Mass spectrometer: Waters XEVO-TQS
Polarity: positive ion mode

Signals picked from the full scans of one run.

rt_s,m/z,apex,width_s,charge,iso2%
399,191.323,4.2e6,245,-,-
399,191.835,4.0e6,84,-,-
400,174.426,6.0e6,85,-,-
401,120.470,4.4e6,24,-,-
401,192.027,4.1e6,106,-,-
401,74.386,4.1e6,101,-,-
403,189.595,4.2e6,56,-,-
404,173.594,4.4e6,130,-,-
405,216.477,4.2e6,13,-,-
405,173.850,4.1e6,67,-,-
406,129.942,4.0e6,67,-,-
407,189.531,4.2e6,13,-,-
408,223.134,1.1e7,12,-,-
408,222.622,1.1e7,13,-,-
408,222.494,6.8e6,16,-,-
408,223.326,4.5e6,20,-,-
408,225.054,4.2e6,11,-,-
408,224.030,4.2e6,10,-,-
408,138.455,3.9e6,99,-,-
409,222.814,1.2e7,13,-,-
409,223.070,1.1e7,14,-,-
409,222.686,1.0e7,15,-,-
409,223.198,1.0e7,11,-,-
409,223.262,6.9e6,15,-,-
409,222.430,6.9e6,12,-,-
409,138.583,5.0e6,22,-,-
410,222.942,1.2e7,12,-,-
410,222.558,8.9e6,14,-,-
410,222.750,8.6e6,16,-,-
411,222.878,1.1e7,11,-,-
411,75.282,7.7e6,155,-,-
411,139.095,5.2e6,38,-,-
412,223.006,9.4e6,16,-,-
412,226.654,4.6e6,107,-,-
412,226.718,4.1e6,24,-,-
413,138.775,5.4e6,19,-,-
415,172.954,4.7e6,28,-,-
416,227.294,4.3e6,37,-,-
416,172.762,4.0e6,12,-,-
417,195.164,4.3e6,18,-,-
417,138.391,4.1e6,17,-,-
419,149.784,5.8e6,157,-,-
420,74.770,1.4e7,246,-,-
420,74.514,1.2e7,191,-,-
420,194.972,5.4e6,16,-,-
420,191.771,4.2e6,38,-,-
420,75.346,4.0e6,35,-,-
420,189.787,4.0e6,7,-,-
424,216.477,4.1e6,38,-,-
424,120.214,4.1e6,114,-,-
425,216.669,6.1e6,22,-,-
425,130.006,4.1e6,4,-,-
425,120.470,3.9e6,27,-,-
426,217.053,6.3e6,18,-,-
426,216.605,5.9e6,46,-,-
426,216.733,5.6e6,49,-,-
426,217.309,4.4e6,14,-,-
426,160.473,4.2e6,47,-,-
427,216.989,8.6e6,9,-,-
427,216.925,6.9e6,17,-,-
427,217.245,6.8e6,10,-,-
427,216.797,6.5e6,18,-,-
427,216.541,5.4e6,26,-,-
427,217.373,4.5e6,13,-,-
429,278.754,7.2e6,113,-,-
429,217.117,5.9e6,12,-,-
430,216.861,6.3e6,29,-,-
430,217.181,6.1e6,41,-,-
431,172.698,4.8e6,19,-,-
432,150.104,4.3e6,49,-,-
433,157.337,5.1e6,33,-,-
433,173.402,4.5e6,100,-,-
433,163.481,4.3e6,15,-,-
434,163.929,6.5e6,17,-,-
434,149.848,5.6e6,156,-,-
434,173.786,4.0e6,76,-,-
434,172.634,3.9e6,14,-,-
436,289.059,3.9e6,20,-,-
438,190.683,1.2e7,274,-,-
438,120.982,5.1e6,110,-,-
438,174.170,4.5e6,8,-,-
439,194.972,4.9e6,48,-,-
440,191.899,5.2e6,30,-,-
440,173.978,4.5e6,67,-,-
440,173.914,4.4e6,121,-,-
440,250.528,4.4e6,20,-,-
440,387.947,4.0e6,13,-,-
441,164.313,3.9e6,12,-,-
442,98.388,6.1e6,26,-,-
442,287.779,4.0e6,13,-,-
442,250.464,3.9e6,11,-,-
443,98.772,1.1e7,27,-,-
443,98.900,1.1e7,35,-,-
443,329.126,1.0e7,14,-,-
443,278.882,7.1e6,90,-,-
443,330.534,6.0e6,13,-,-
443,329.254,5.9e6,12,-,-
443,331.047,5.6e6,10,-,-
443,330.342,5.4e6,9,-,-
443,330.982,5.2e6,16,-,-
